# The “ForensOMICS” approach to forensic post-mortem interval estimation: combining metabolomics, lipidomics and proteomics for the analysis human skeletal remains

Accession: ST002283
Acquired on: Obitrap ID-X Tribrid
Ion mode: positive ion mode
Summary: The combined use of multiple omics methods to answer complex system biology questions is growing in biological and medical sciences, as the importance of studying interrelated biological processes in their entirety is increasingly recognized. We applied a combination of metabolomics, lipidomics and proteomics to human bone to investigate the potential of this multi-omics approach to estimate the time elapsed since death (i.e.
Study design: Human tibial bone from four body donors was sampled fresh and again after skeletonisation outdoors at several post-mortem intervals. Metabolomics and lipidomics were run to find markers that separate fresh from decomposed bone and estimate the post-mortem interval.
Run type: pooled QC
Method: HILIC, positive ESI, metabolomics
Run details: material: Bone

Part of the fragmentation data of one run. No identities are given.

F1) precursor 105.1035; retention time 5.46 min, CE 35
61.084/100% 60.080/76% 59.068/37% 58.065/26%

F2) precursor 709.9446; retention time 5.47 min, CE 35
634.714/13% 446.010/16% 359.105/12% 264.111/12% 251.137/11% 245.085/12% 177.112/29% 133.086/61% 119.084/12% 89.060/100% 87.044/34% 84.951/13%

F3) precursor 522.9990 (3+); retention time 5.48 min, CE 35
1100.152/32% 1090.312/31% 902.675/32% 885.134/30% 867.269/32% 345.090/30% 313.109/26% 298.549/26% 242.457/25% 197.078/23% 177.111/40% 173.461/100% 148.779/23% 133.085/70%

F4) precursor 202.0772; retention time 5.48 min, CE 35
202.077/100% 176.136/3% 173.465/25% 173.455/13% 123.540/3% 115.621/4% 105.617/3% 70.105/4% 57.110/3%

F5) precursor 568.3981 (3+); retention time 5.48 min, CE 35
1057.271/41% 551.449/100% 368.812/39% 289.971/35% 277.968/36% 257.860/31% 233.989/29% 207.711/31% 207.547/31% 182.196/29% 173.467/29% 173.459/56% 152.351/29% 147.380/35% 147.371/40% 147.362/56% 147.353/63% 147.344/30% 147.335/28%

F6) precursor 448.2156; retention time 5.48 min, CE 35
448.216/100% 419.440/4% 403.194/6% 82.085/4%

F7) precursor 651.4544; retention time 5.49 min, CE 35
507.189/30% 380.030/30% 258.881/29% 250.979/31% 177.111/45% 176.914/29% 150.867/32% 133.085/72% 89.059/100%

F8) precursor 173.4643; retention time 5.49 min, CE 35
156.437/100% 124.671/89% 113.228/89% 111.963/93% 106.097/85% 103.577/84% 86.212/98% 61.156/86% 55.398/94% 55.159/87% 51.368/93%

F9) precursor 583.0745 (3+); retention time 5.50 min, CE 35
544.407/15% 486.408/14% 453.148/15% 427.724/13% 400.624/13% 375.512/15% 341.389/15% 292.162/14% 195.277/13% 177.111/15% 173.465/100% 173.455/43%

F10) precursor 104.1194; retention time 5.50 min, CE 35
60.080/100% 59.073/9% 58.065/54%

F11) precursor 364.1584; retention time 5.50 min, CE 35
364.158/100% 346.149/7% 319.137/5% 255.931/3% 250.063/2% 208.105/4% 207.774/4% 192.148/3% 155.040/3%

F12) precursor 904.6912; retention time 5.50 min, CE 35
838.827/56% 804.170/60% 787.048/55% 768.235/59% 525.126/52% 427.023/53% 133.085/100% 121.875/42% 109.101/33% 108.879/31%

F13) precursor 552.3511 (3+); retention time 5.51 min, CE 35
968.434/16% 544.246/21% 535.455/65% 486.745/16% 283.175/16% 221.138/24% 210.636/14% 199.124/16% 190.947/12% 188.815/15% 177.111/43% 173.467/19% 173.458/100% 142.403/11% 137.639/10%

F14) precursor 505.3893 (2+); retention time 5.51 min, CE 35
757.395/14% 362.221/24% 331.543/13% 321.928/13% 302.850/15% 294.516/14% 246.622/13% 244.481/16% 220.842/13% 189.684/12% 177.111/53% 173.467/36% 173.457/100% 142.446/10% 141.908/11% 133.085/75% 127.333/9% 100.132/8%

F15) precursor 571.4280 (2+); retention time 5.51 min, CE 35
1026.776/17% 670.061/14% 644.053/14% 580.826/13% 483.844/14% 467.332/13% 437.275/17% 221.137/22% 177.112/24% 173.963/12% 173.463/100% 170.255/13% 163.036/10% 162.054/10% 155.178/10% 145.629/10% 139.994/11% 133.085/88% 125.579/10% 124.769/8% 122.558/9% 118.708/9% 111.378/8% 109.972/7% 108.609/9%

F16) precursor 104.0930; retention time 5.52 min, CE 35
60.080/100% 59.073/7% 58.065/25%

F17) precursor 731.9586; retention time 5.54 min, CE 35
435.350/17% 349.002/18% 295.131/16% 247.726/16% 221.139/19% 192.768/17% 133.086/56% 89.060/100% 87.044/34%

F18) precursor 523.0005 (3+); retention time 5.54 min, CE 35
1124.546/35% 928.116/33% 735.953/38% 651.276/36% 519.894/29% 506.949/29% 284.818/27% 281.453/26% 216.433/28% 183.346/31% 177.112/26% 173.459/55% 133.085/100% 131.772/21%

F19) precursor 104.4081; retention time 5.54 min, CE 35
60.080/100% 59.073/7% 58.065/37%

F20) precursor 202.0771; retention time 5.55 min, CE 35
202.077/100% 188.026/3% 173.464/6% 173.457/4% 105.283/3% 70.737/3% 61.349/3% 56.452/3% 52.276/3%

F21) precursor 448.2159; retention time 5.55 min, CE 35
448.216/100% 432.667/9% 208.623/8% 173.459/18% 147.374/12% 147.365/11% 147.354/20% 147.345/12% 140.867/11% 96.325/8%

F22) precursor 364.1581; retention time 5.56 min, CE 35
364.159/100% 335.310/6% 91.060/6% 64.923/6%

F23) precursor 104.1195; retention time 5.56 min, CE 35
60.080/100% 59.073/7% 58.065/41%

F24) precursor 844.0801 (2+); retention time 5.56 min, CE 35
1323.729/56% 844.080/98% 835.577/56% 674.974/53% 625.645/47% 531.825/55% 488.585/46% 478.775/44% 424.762/47% 381.460/47% 291.962/43% 202.551/43% 177.731/44% 173.465/49% 173.457/100% 169.058/36% 150.889/34% 147.387/36% 147.378/44% 147.369/54% 147.360/83% 147.351/66% 147.343/57% 143.366/34%

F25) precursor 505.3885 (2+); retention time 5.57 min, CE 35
906.345/11% 791.597/10% 591.354/13% 547.331/22% 416.472/13% 373.296/11% 362.222/26% 301.044/12% 252.383/10% 246.728/11% 243.696/11% 221.137/15% 199.124/13% 194.373/10% 187.236/10% 177.111/14% 173.462/100% 173.454/19% 163.137/8% 161.082/10% 149.708/9% 144.607/8% 144.413/7% 136.793/8% 133.085/68% 126.818/8% 125.634/7% 121.634/7% 119.735/7% 119.374/8% 116.376/7% 110.225/7% 106.392/6% 106.037/6% 104.312/6% 102.067/11%

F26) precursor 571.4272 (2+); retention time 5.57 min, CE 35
921.154/22% 905.699/22% 893.287/22% 840.459/22% 664.455/21% 600.775/23% 554.902/22% 428.762/29% 333.568/18% 255.003/17% 244.006/18% 221.640/20% 221.137/40% 201.673/18% 177.111/74% 173.458/77% 172.452/16% 144.258/19% 142.229/14% 134.088/18% 133.085/100% 132.128/13% 110.055/11%

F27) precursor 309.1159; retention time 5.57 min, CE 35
309.116/100% 214.765/8% 68.942/8% 59.049/29%

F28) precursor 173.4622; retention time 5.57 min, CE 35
173.465/100% 147.387/43% 147.378/38% 147.368/77% 147.358/87% 147.349/77% 147.329/39% 78.829/38% 64.173/40% 64.163/39% 61.561/37%

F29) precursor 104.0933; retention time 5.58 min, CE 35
60.080/100% 59.073/7% 58.065/30%

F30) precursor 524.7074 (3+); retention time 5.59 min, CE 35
1554.111/12% 905.325/13% 681.259/12% 672.112/11% 507.425/27% 507.256/12% 436.157/11% 423.851/11% 225.295/11% 177.111/15% 173.462/100% 133.085/22%
